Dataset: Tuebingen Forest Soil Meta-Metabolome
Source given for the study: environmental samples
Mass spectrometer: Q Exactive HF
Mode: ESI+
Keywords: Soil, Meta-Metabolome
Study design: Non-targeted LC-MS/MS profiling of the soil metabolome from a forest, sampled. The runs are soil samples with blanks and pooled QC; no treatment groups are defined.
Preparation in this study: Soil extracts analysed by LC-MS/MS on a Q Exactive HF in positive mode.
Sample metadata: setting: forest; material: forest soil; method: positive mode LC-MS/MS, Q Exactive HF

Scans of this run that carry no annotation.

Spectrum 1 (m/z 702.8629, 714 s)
57.0707  0.05
74.0970  0.31
89.0601  0.08
90.9771  0.86
133.0855  0.03
158.9640  0.69
191.1791  0.12
226.9512  1.00
227.9550  0.05
362.9261  0.06

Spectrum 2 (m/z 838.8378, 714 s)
74.0970  0.59
90.9771  0.55
95.0855  0.04
158.9641  0.55
191.1799  0.08
226.9514  1.00
227.9538  0.03
294.9383  0.06
362.9259  0.18
430.9182  0.05

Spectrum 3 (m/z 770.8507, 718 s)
57.0705  0.07
74.0970  0.42
90.9771  0.62
95.0857  0.03
158.9641  0.59
191.1797  0.10
226.9514  1.00
227.9548  0.04
294.9381  0.04
362.9250  0.09

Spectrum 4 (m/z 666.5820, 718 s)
57.0706  0.13
74.0970  1.00
75.1004  0.05
90.9771  0.11
158.9640  0.07
191.1793  0.14
192.1831  0.03
226.9515  0.08
311.2904  0.04
340.3577  0.05

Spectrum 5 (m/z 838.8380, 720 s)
74.0970  0.45
90.9771  0.49
95.0861  0.02
158.9640  0.53
191.1789  0.06
226.9512  1.00
227.9546  0.04
294.9380  0.05
362.9261  0.18
430.9129  0.05

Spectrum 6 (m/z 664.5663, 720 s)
57.0705  0.12
74.0970  1.00
75.1003  0.04
90.9771  0.11
149.0961  0.07
158.9639  0.06
191.1793  0.19
226.9512  0.08
311.2935  0.03
340.3561  0.04

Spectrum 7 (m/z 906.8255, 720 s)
74.0970  0.29
90.9771  0.48
158.9640  0.48
191.1798  0.06
217.8537  0.04
226.9514  1.00
227.9540  0.04
294.9384  0.04
362.9259  0.19
430.9136  0.08

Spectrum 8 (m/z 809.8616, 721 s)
57.0705  0.13
74.0970  1.00
90.9772  0.21
95.0859  0.05
129.9876  0.28
158.9644  0.18
191.1792  0.12
197.9751  0.05
226.9514  0.23
265.9622  0.27

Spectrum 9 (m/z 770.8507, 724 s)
57.0705  0.07
74.0970  0.45
90.9771  0.63
121.1012  0.02
158.9640  0.61
191.1792  0.11
226.9514  1.00
227.9560  0.04
294.9372  0.04
362.9258  0.10

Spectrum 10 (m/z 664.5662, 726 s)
57.0706  0.12
74.0970  1.00
75.1004  0.05
90.9771  0.08
95.0861  0.03
109.1015  0.02
158.9639  0.05
191.1792  0.11
226.9513  0.05
340.3566  0.04

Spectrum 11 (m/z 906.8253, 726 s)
74.0971  0.26
90.9771  0.47
158.9641  0.54
191.1789  0.05
226.9514  1.00
294.9386  0.05
303.3271  0.04
362.9261  0.22
430.9156  0.06
635.4355  0.05

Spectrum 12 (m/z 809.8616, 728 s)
57.0705  0.14
74.0970  1.00
90.9771  0.27
129.9877  0.35
158.9642  0.25
191.1797  0.15
197.9740  0.08
226.9513  0.31
265.9624  0.38
303.3324  0.08

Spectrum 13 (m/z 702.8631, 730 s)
57.0705  0.04
74.0970  0.20
89.0601  0.06
90.9771  0.75
158.9641  0.63
191.1795  0.08
226.9514  1.00
227.9550  0.05
362.9263  0.05
635.4382  0.05

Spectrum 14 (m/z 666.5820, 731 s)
57.0706  0.11
74.0970  1.00
75.1002  0.05
90.9770  0.05
158.9638  0.04
191.1793  0.10
226.9516  0.04
311.2928  0.02
340.3567  0.03

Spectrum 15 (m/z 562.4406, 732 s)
74.0970  0.08
191.1797  0.05
217.8587  0.08
282.2790  0.04
314.1892  0.11
356.2373  0.06
370.2526  0.29
371.2588  0.18
372.2647  0.05
562.4418  1.00

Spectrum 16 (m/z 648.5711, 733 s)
57.0705  0.11
74.0970  1.00
75.1004  0.05
90.9771  0.04
95.0860  0.04
109.1014  0.04
135.1166  0.03
158.9638  0.03
191.1793  0.24
192.1827  0.03

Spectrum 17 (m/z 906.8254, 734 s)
74.0969  0.19
90.9771  0.47
158.9640  0.48
191.1792  0.05
226.9513  1.00
227.9538  0.04
294.9381  0.06
362.9259  0.20
430.9130  0.09
635.4406  0.05

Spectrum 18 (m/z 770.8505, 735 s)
57.0705  0.04
74.0969  0.32
90.9770  0.62
158.9639  0.60
191.1792  0.07
226.9512  1.00
227.9551  0.04
294.9388  0.03
362.9267  0.10

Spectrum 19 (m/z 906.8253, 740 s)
74.0970  0.16
90.9771  0.46
158.9640  0.55
191.1792  0.04
226.9513  1.00
227.9541  0.03
294.9399  0.05
303.3332  0.04
362.9257  0.20
430.9133  0.09

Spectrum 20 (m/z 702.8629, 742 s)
74.0970  0.12
89.0602  0.06
90.9771  0.72
158.9640  0.64
191.1792  0.07
217.0377  0.03
226.9513  1.00
227.9552  0.04
362.9263  0.05
635.4396  0.04

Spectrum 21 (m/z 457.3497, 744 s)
57.0706  0.04
64.9776  0.04
74.0970  0.19
80.9482  0.02
90.9772  0.05
129.9882  0.07
184.8893  0.08
252.8781  0.03
303.3245  0.04
457.3513  1.00

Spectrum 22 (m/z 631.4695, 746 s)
74.0971  0.18
90.9771  0.88
95.0857  0.03
133.1012  0.02
158.9641  0.70
191.1791  0.06
226.9514  1.00
271.1671  0.03
362.9266  0.03
631.4684  0.29

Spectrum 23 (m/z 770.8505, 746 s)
57.0705  0.03
74.0970  0.16
90.9771  0.72
158.9639  0.63
191.1789  0.05
217.0477  0.05
226.9512  1.00
227.9551  0.05
294.9403  0.03
362.9255  0.10

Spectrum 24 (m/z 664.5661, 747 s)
57.0705  0.12
74.0970  1.00
75.1003  0.04
90.9772  0.04
95.0858  0.02
147.1167  0.04
158.9641  0.04
191.1794  0.10
216.8400  0.03
226.9512  0.04

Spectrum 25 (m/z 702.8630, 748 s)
74.0970  0.09
89.0602  0.05
90.9771  0.72
158.9640  0.64
191.1792  0.05
226.9513  1.00
227.9547  0.04
294.9377  0.03
362.9258  0.06
635.4430  0.03

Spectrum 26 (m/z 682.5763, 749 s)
57.0706  0.11
60.0449  0.03
74.0970  1.00
75.1001  0.04
95.0860  0.05
109.1012  0.03
177.1640  0.04
191.1793  0.17
192.1823  0.03
217.8585  0.06

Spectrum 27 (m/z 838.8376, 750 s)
74.0970  0.21
90.9771  0.48
158.9640  0.56
191.1796  0.03
226.9512  1.00
227.9553  0.05
294.9393  0.06
362.9260  0.17
430.9164  0.05
635.4416  0.05

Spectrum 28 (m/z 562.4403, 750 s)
74.0968  0.09
191.1794  0.05
217.9014  0.14
282.2793  0.19
300.1758  0.15
303.3194  0.04
310.3093  0.17
370.2500  0.08
371.2587  0.08
562.4427  1.00

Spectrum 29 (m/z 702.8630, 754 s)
74.0970  0.10
89.0603  0.05
90.9771  0.76
133.0861  0.02
158.9641  0.65
191.1792  0.06
226.9514  1.00
227.9551  0.05
294.9397  0.02
362.9262  0.05

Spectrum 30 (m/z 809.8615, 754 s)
57.0706  0.10
74.0970  1.00
90.9771  0.35
129.9876  0.43
133.1013  0.07
158.9641  0.28
191.1793  0.19
197.9748  0.12
226.9514  0.36
265.9624  0.43

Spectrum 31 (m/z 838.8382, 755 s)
74.0970  0.18
90.9771  0.50
158.9640  0.52
191.1797  0.03
226.9512  1.00
227.9539  0.04
294.9380  0.05
362.9258  0.16
430.9125  0.06

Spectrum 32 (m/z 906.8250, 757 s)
74.0970  0.12
90.9771  0.47
158.9641  0.49
191.1789  0.03
226.9513  1.00
227.9562  0.03
294.9388  0.05
303.3447  0.02
362.9258  0.20
430.9140  0.08

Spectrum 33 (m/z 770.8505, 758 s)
57.0705  0.02
74.0970  0.13
90.9771  0.62
158.9640  0.59
159.9675  0.02
191.1792  0.03
226.9513  1.00
227.9545  0.04
294.9388  0.04
362.9258  0.10

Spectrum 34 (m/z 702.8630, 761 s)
74.0971  0.09
89.0601  0.05
90.9771  0.75
158.9641  0.64
191.1795  0.05
226.9514  1.00
227.9547  0.04
294.9395  0.03
362.9266  0.06

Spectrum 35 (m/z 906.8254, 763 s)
74.0970  0.11
90.9771  0.46
158.9641  0.50
191.1794  0.03
226.9514  1.00
227.9547  0.04
294.9397  0.05
362.9259  0.22
430.9129  0.08

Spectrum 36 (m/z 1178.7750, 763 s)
90.9771  0.24
158.9640  0.37
226.9513  1.00
227.9545  0.03
294.9397  0.05
362.9262  0.28
430.9136  0.26
431.9148  0.03
498.9008  0.07
566.8877  0.03

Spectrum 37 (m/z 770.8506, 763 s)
57.0706  0.02
74.0970  0.15
90.9771  0.68
158.9640  0.60
191.1790  0.04
226.9512  1.00
227.9547  0.04
294.9393  0.03
362.9258  0.09

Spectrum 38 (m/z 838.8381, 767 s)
74.0970  0.12
90.9771  0.47
158.9640  0.51
217.7912  0.03
226.9513  1.00
227.9558  0.04
294.9391  0.05
362.9261  0.17
430.9128  0.05

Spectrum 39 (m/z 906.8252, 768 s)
74.0970  0.10
90.9771  0.46
158.9641  0.49
226.9514  1.00
227.9554  0.03
294.9388  0.06
362.9262  0.21
430.9130  0.08

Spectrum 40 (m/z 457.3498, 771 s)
57.0707  0.03
64.9780  0.03
74.0971  0.17
80.9482  0.04
90.9771  0.07
129.9874  0.07
184.8894  0.08
253.8768  0.02
303.3307  0.10
457.3512  1.00

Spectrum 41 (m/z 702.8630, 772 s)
74.0970  0.10
89.0603  0.04
90.9771  0.76
133.0860  0.02
158.9640  0.63
191.1793  0.05
226.9513  1.00
227.9550  0.05
294.9395  0.02
362.9263  0.06

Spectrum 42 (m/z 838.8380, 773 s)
74.0970  0.10
90.9771  0.47
158.9640  0.52
226.9514  1.00
227.9548  0.04
294.9379  0.05
362.9264  0.17
430.9143  0.05

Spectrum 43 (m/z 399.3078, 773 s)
62.9824  0.24
73.0289  0.03
74.0970  0.10
85.9982  0.07
90.9771  0.42
129.9876  1.00
158.9640  0.11
197.9749  0.10
303.3304  0.03
399.3083  0.62

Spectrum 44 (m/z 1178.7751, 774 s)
90.9771  0.25
158.9640  0.39
216.8255  0.04
216.8521  0.04
226.9514  1.00
227.9544  0.04
294.9391  0.06
362.9262  0.29
430.9134  0.26
498.8995  0.06

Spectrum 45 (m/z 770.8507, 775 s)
74.0970  0.11
90.9771  0.65
158.9641  0.60
191.1793  0.04
219.7479  0.02
226.9514  1.00
227.9549  0.03
294.9389  0.03
362.9259  0.10

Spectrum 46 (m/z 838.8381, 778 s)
74.0970  0.09
90.9771  0.52
158.9640  0.53
191.1791  0.02
226.9513  1.00
227.9549  0.04
294.9384  0.06
362.9261  0.19
430.9151  0.05

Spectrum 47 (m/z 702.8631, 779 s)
74.0970  0.07
89.0600  0.04
90.9771  0.76
158.9640  0.65
191.1787  0.03
226.9512  1.00
227.9547  0.05
294.9377  0.03
362.9258  0.06

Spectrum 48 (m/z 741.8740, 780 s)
57.0705  0.09
74.0970  0.65
90.9771  0.69
129.9876  1.00
158.9640  0.43
191.1796  0.21
197.9752  0.25
226.9514  0.70
265.9626  0.82
287.2009  0.08

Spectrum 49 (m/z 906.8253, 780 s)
74.0970  0.07
90.9771  0.45
158.9639  0.49
226.9512  1.00
227.9541  0.04
294.9381  0.07
362.9258  0.21
430.9127  0.08

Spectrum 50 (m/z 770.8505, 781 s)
74.0970  0.09
90.9771  0.59
158.9640  0.59
191.1794  0.04
226.9512  1.00
227.9550  0.05
294.9390  0.04
362.9259  0.09

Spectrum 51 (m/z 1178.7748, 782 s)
90.9771  0.27
158.9639  0.37
226.9512  1.00
227.9538  0.04
265.9615  0.02
294.9394  0.06
362.9258  0.30
430.9134  0.28
498.9000  0.08
566.8879  0.03

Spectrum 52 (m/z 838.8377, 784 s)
74.0970  0.10
90.9771  0.50
158.9640  0.51
226.9513  1.00
227.9548  0.04
294.9386  0.05
362.9259  0.19
430.9130  0.06

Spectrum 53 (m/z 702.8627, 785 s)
74.0970  0.05
89.0602  0.04
90.9771  0.67
158.9640  0.58
191.1789  0.02
226.9513  1.00
227.9548  0.04
294.9391  0.03
362.9259  0.05

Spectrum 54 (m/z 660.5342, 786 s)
57.0705  0.33
74.0970  0.62
191.1792  0.24
203.1068  0.09
327.0775  0.34
383.1401  0.49
439.2026  0.71
495.2654  1.00
551.3275  0.44
607.3890  0.10

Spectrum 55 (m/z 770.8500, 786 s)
74.0970  0.08
90.9771  0.64
158.9640  0.56
191.1796  0.03
226.9513  1.00
227.9547  0.04
294.9387  0.04
362.9259  0.11

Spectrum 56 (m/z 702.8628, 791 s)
74.0970  0.12
89.0602  0.04
90.9771  0.72
158.9641  0.64
159.9669  0.02
191.1787  0.02
226.9513  1.00
227.9550  0.04
294.9397  0.03
362.9257  0.06

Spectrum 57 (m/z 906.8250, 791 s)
74.0970  0.08
90.9771  0.45
158.9640  0.49
226.9513  1.00
227.9549  0.04
294.9393  0.05
362.9261  0.22
430.9130  0.08

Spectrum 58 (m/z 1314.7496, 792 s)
90.9770  0.20
158.9638  0.32
217.1726  0.09
226.9511  1.00
227.9540  0.04
294.9381  0.05
362.9258  0.29
430.9131  0.34
498.9010  0.09
566.8906  0.10

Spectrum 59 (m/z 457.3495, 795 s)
74.0970  0.13
90.9769  0.05
120.9871  0.03
129.9876  0.10
184.8893  0.05
247.3105  0.03
252.8742  0.03
346.0626  0.03
457.3507  1.00

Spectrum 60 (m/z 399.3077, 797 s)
57.0704  0.02
62.9823  0.25
74.0969  0.08
85.9982  0.08
90.9771  0.42
129.9876  1.00
158.9638  0.10
197.9743  0.13
265.9619  0.02
399.3084  0.55

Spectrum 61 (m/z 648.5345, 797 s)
57.0705  0.06
74.0970  0.49
90.9767  0.05
95.0855  0.04
135.1164  0.04
191.1793  1.00
192.1827  0.18
226.9514  0.05
289.2521  0.39
290.2560  0.08

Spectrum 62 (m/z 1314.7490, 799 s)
90.9770  0.18
158.9640  0.31
226.9512  1.00
227.9533  0.03
294.9392  0.05
362.9258  0.30
363.9290  0.03
430.9132  0.38
498.9010  0.12
566.8860  0.07

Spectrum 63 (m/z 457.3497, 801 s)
50.9267  0.02
57.0705  0.03
62.9820  0.02
74.0971  0.15
80.9480  0.03
90.9771  0.04
129.9875  0.09
184.8890  0.06
252.8754  0.02
457.3508  1.00

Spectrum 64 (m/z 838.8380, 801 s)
74.0971  0.09
90.9771  0.50
158.9641  0.54
226.9513  1.00
227.9548  0.04
294.9390  0.05
362.9262  0.18
430.9130  0.06

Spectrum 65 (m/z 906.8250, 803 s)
74.0970  0.06
90.9771  0.45
158.9641  0.50
226.9514  1.00
227.9548  0.03
294.9383  0.05
362.9260  0.19
430.9139  0.08

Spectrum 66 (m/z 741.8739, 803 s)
62.9823  0.10
74.0970  0.34
90.9770  0.84
129.9875  1.00
158.9642  0.51
191.1789  0.13
197.9746  0.26
216.8250  0.20
226.9513  0.74
265.9620  0.86

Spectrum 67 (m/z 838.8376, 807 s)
74.0970  0.08
90.9771  0.50
158.9640  0.55
226.9512  1.00
227.9537  0.04
294.9387  0.05
362.9257  0.18
430.9140  0.05

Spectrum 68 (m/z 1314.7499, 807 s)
90.9772  0.20
158.9641  0.35
226.9514  1.00
227.9546  0.03
294.9392  0.06
362.9259  0.30
430.9141  0.32
498.9002  0.12
566.8871  0.07
634.8725  0.03

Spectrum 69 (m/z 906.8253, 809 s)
74.0970  0.06
90.9771  0.47
158.9641  0.50
226.9513  1.00
227.9550  0.04
294.9391  0.06
362.9261  0.19
430.9127  0.08

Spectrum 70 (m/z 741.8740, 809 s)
57.0707  0.09
62.9824  0.14
74.0970  0.40
90.9770  0.72
129.9876  1.00
158.9641  0.50
191.1791  0.14
197.9746  0.26
226.9513  0.77
265.9622  0.96

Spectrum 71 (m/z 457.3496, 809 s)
74.0969  0.14
80.9485  0.03
90.9771  0.06
129.9880  0.04
184.8892  0.06
185.8878  0.03
219.1499  0.08
303.3196  0.03
406.7568  0.03
457.3511  1.00

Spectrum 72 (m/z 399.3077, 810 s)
62.9823  0.26
74.0968  0.08
85.9981  0.06
90.9771  0.44
129.9876  1.00
158.9640  0.09
197.9749  0.11
303.3444  0.05
311.2932  0.03
399.3089  0.55

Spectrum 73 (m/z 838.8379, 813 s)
74.0969  0.03
90.9771  0.51
158.9640  0.54
226.9513  1.00
227.9553  0.04
294.9388  0.06
362.9260  0.18
430.9134  0.06

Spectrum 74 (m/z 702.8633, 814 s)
90.9771  0.76
158.9639  0.63
159.9671  0.02
226.9512  1.00
227.9547  0.04
294.9383  0.03
362.9261  0.06

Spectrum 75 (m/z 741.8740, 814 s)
62.9824  0.13
64.9780  0.08
74.0968  0.08
90.9770  0.77
129.9877  1.00
158.9641  0.56
197.9744  0.26
200.9525  0.08
226.9514  0.80
265.9621  0.90

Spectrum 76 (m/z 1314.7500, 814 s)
90.9771  0.19
158.9640  0.32
226.9513  1.00
227.9551  0.04
294.9388  0.06
362.9260  0.27
430.9134  0.29
498.9007  0.10
566.8882  0.07
634.8755  0.02

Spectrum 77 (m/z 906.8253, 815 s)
90.9771  0.51
158.9639  0.54
226.9512  1.00
227.9547  0.04
294.9385  0.05
362.9258  0.19
430.9132  0.08

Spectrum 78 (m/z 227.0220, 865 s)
55.0549  0.42
57.0705  0.78
69.0705  0.62
71.0862  0.40
83.0857  0.40
86.0968  0.51
95.0858  0.49
113.9638  0.71
224.9755  0.39
227.0208  1.00

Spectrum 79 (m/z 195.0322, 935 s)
55.0548  0.70
57.0704  1.00
67.0547  0.63
81.0702  0.94
93.0701  0.91
95.0857  0.89
100.0759  0.58
107.0856  0.59
121.1009  0.62
165.0543  0.70

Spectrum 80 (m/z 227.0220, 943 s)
55.0549  0.45
57.0340  0.35
57.0706  0.90
69.0705  1.00
71.0862  0.56
83.0861  0.65
86.0971  0.34
95.0859  0.50
116.1072  0.32
173.1317  0.35

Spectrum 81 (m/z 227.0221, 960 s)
55.0550  0.45
57.0704  1.00
69.0704  0.60
71.0860  0.42
83.0860  0.36
85.1013  0.42
86.0965  0.33
95.0859  0.27
159.1171  0.33
171.1163  0.27
